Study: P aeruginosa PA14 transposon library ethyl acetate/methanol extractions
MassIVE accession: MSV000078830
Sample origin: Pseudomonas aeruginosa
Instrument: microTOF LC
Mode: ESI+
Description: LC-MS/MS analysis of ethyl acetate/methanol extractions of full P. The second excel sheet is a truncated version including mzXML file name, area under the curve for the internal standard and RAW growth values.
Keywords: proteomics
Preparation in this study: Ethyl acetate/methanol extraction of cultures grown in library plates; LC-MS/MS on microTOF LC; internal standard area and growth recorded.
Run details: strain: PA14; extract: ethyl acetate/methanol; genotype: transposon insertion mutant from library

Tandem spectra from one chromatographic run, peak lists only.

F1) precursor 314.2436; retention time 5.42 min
131.0731:203 146.0683:388 167.0376:197 168.0772:197 175.0658:999 186.0630:635 188.0675:302 189.0731:302 212.0973:240 228.1384:197

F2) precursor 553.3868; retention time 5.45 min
187.0606:341 211.1338:687 237.1487:297 244.1314:154 357.1898:798 358.1992:277 383.2094:175 407.2845:999 408.2773:198 409.2929:606

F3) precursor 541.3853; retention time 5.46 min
197.1242:110 225.1485:329 260.1681:123 284.1660:206 357.1923:282 358.2089:136 359.2033:110 371.2079:222 395.2809:999 396.2814:246

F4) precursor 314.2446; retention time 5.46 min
146.0559:172 147.0681:272 172.0736:202 175.0680:999 186.0572:535 188.0700:343 189.0820:267 199.0620:197 258.7759:207 296.3511:177

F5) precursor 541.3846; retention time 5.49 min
187.0607:207 211.1342:522 212.1371:286 225.1447:248 260.1724:331 278.1888:203 357.1853:638 371.2130:315 395.2814:999 396.2873:255

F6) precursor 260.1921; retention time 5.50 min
146.0685:355 147.0728:134 162.0504:134 173.0889:109 175.0649:999 176.0732:276 186.0616:238 198.1189:134 207.0592:105 209.0867:88

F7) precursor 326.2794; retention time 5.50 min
148.0221:311 158.0588:302 159.0729:621 172.0841:999 184.0814:840 185.0872:705 186.0931:412 190.0386:302 191.0240:294 280.1485:260

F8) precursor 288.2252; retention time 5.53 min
146.0658:251 147.0768:130 159.0740:115 175.0713:685 176.0721:267 186.0590:456 187.0624:243 188.0745:444 189.0785:120 286.1850:999

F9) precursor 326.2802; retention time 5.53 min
159.0740:715 160.0770:135 168.0779:170 172.0769:480 184.0793:999 185.0887:260 186.0901:375 190.0304:175 200.1163:135 271.1203:135

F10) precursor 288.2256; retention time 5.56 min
146.0672:247 147.0741:155 175.0664:594 176.0738:219 186.0601:835 188.0733:515 189.0827:152 198.0957:198 202.0913:116 286.1854:999

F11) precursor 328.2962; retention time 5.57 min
159.0730:454 160.0772:174 167.0009:80 172.0816:165 184.0765:111 185.0871:232 189.8812:82 231.0853:82 253.1151:84 326.2538:999

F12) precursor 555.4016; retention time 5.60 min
187.0631:275 211.1351:795 237.1470:292 239.1641:232 357.1938:831 383.2063:280 385.2238:285 407.2807:487 409.2900:831 553.3378:999

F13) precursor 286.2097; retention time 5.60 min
146.0646:398 159.0735:102 160.0768:105 174.0632:102 175.0693:999 176.0674:194 186.0600:709 187.0621:239 188.0734:479 202.0902:233

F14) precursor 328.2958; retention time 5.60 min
159.0709:153 170.0751:46 172.0798:134 184.0790:333 185.0871:106 186.0898:126 211.1105:46 231.0715:46 242.1540:46 326.2523:999

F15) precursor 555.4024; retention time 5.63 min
169.0521:101 211.1356:458 237.1509:89 239.1637:214 357.1932:704 358.1967:174 385.2248:246 409.2960:999 410.2994:380 553.3386:163

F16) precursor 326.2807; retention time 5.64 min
85.0338:143 159.0718:646 162.0586:143 172.0785:381 184.0777:999 185.0877:952 186.0920:309 188.0843:147 198.0922:139 273.1410:262

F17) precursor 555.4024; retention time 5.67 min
169.0537:57 211.1346:450 239.1668:145 357.1900:677 358.1981:61 385.2229:180 409.2965:999 410.2994:225 411.2270:60 553.3463:50

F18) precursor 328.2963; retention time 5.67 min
143.1007:275 146.0321:288 159.0723:634 172.0809:762 173.0440:211 263.1250:308 281.1310:256 292.1489:243 326.2544:999 326.3859:224

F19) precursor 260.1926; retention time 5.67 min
147.0712:81 148.0687:102 159.0702:112 162.0558:119 175.0667:999 176.0734:125 188.0654:88 189.0822:95 202.0863:112 203.0843:98

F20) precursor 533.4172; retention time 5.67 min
97.1053:111 111.1077:104 121.1051:131 135.1234:218 153.1323:977 154.1329:130 163.1523:604 171.1418:481 181.1628:999 199.1731:551

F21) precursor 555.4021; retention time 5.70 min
187.0662:94 211.1343:437 239.1662:291 357.1919:785 358.1903:91 385.2254:417 386.2255:90 409.2969:999 410.2964:161 465.2473:129

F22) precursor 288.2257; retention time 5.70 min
147.0714:265 174.0606:211 175.0660:887 184.0529:97 186.0589:693 187.0645:140 188.0772:240 189.0823:117 200.0726:110 286.1859:999

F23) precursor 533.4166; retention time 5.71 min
83.0889:263 107.0922:303 135.1186:284 153.1317:999 154.1375:150 163.1523:512 171.1397:481 181.1632:889 199.1744:450 200.1819:140

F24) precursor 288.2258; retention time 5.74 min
146.0642:275 159.0774:278 172.0762:153 173.0894:180 175.0689:620 176.0692:354 186.0592:896 187.0600:197 188.0712:317 286.1872:999

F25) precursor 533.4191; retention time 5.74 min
83.0881:126 125.1021:174 135.1218:343 153.1304:999 154.1347:177 163.1521:637 171.1412:466 181.1629:837 182.1660:114 199.1776:539

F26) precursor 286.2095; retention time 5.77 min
159.0724:175 174.0549:177 175.0666:999 176.0706:114 186.0597:546 188.0755:302 189.0824:173 200.0770:160 202.0956:83 210.0930:98

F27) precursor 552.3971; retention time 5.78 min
153.1361:86 169.0494:108 171.1374:177 181.1625:174 211.1342:679 239.1652:189 312.1907:64 357.1918:927 385.2240:234 409.2971:999

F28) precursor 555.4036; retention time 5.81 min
211.1350:518 239.1637:252 270.1808:63 357.1895:559 358.1956:127 359.1909:80 385.2247:188 409.2953:999 410.2978:219 411.3072:69

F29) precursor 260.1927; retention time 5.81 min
130.0679:188 142.0577:233 147.0675:471 162.0502:182 172.0755:201 175.0659:999 176.0701:327 187.1061:195 188.0752:207 201.0814:207

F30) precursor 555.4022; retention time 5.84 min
187.0648:226 211.1367:999 239.1768:230 270.1930:186 286.1896:189 294.2008:136 299.2075:183 351.1074:118 357.1915:546 409.2903:568
